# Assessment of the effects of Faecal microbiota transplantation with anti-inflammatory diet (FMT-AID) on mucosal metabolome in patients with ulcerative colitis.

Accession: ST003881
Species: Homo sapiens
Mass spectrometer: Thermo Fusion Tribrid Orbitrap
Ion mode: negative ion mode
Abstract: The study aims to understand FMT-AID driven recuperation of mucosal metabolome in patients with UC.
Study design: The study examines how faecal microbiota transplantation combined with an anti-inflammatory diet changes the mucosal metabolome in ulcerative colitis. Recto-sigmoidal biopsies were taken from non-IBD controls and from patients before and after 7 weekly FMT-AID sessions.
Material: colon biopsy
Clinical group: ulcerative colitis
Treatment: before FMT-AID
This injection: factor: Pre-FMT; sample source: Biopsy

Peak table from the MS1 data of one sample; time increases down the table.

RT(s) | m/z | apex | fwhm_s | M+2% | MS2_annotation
370 | 215.083 | 3.0e5 | 7 | - |
375 | 116.928 | 2.7e6 | 87 | - |
375 | 91.004 | 1.8e6 | 10 | - |
375 | 115.921 | 1.7e6 | 7 | - |
375 | 144.923 | 2.9e5 | 310 | - |
380 | 174.956 | 8.3e5 | 170 | - |
380 | 235.926 | 8.0e5 | 172 | - |
382 | 392.121 | 3.3e5 | 19 | - | C15H22NO11-
385 | 112.986 | 1.6e6 | 19 | - | C2F3O2-
387 | 91.004 | 2.6e6 | 48 | - |
388 | 293.115 | 6.7e5 | 8 | - |
390 | 178.051 | 3.6e5 | 19 | - |
395 | 112.986 | 1.6e6 | 21 | - | C2F3O2-
395 | 221.947 | 5.6e5 | 193 | - |
397 | 115.921 | 1.8e6 | 37 | - |
397 | 146.966 | 3.5e5 | 144 | - |
401 | 121.030 | 6.5e5 | 10 | - |
402 | 758.871 | 6.9e5 | 10 | - |
404 | 650.794 | 4.8e5 | 9 | - |
406 | 190.929 | 6.4e5 | 40 | - |
406 | 146.939 | 3.4e5 | 38 | - |
408 | 818.893 | 4.1e5 | 7 | - |
411 | 112.986 | 1.4e6 | 21 | - | C2F3O2-
414 | 116.929 | 2.2e6 | 7 | - |
414 | 531.280 | 6.9e5 | 12 | 4 | C22H39N6O9-
414 | 159.067 | 3.1e5 | 12 | - |
420 | 442.232 | 3.3e5 | 7 | - |
428 | 112.986 | 1.3e6 | 51 | - | C2F3O2-
430 | 615.348 | 2.9e5 | 9 | 7 | C26H47N8O9-
437 | 91.004 | 1.7e6 | 40 | - |
437 | 241.120 | 3.9e5 | 9 | - | C11H17N2O4-
439 | 115.921 | 1.7e6 | 10 | - |
439 | 115.921 | 1.5e6 | 24 | - |
441 | 460.242 | 8.7e5 | 9 | 3 | C19H34N5O8-
441 | 285.171 | 7.3e5 | 7 | - | C15H25O5-
444 | 563.142 | 5.3e5 | 7 | - | C26H27O14-
446 | 144.045 | 5.1e5 | 17 | - | C9H6NO-
448 | 131.071 | 5.2e6 | 7 | 1 |
448 | 194.046 | 2.5e6 | 56 | 1 | C9H9NO4 [M-H]-
448 | 199.059 | 4.5e5 | 9 | - |
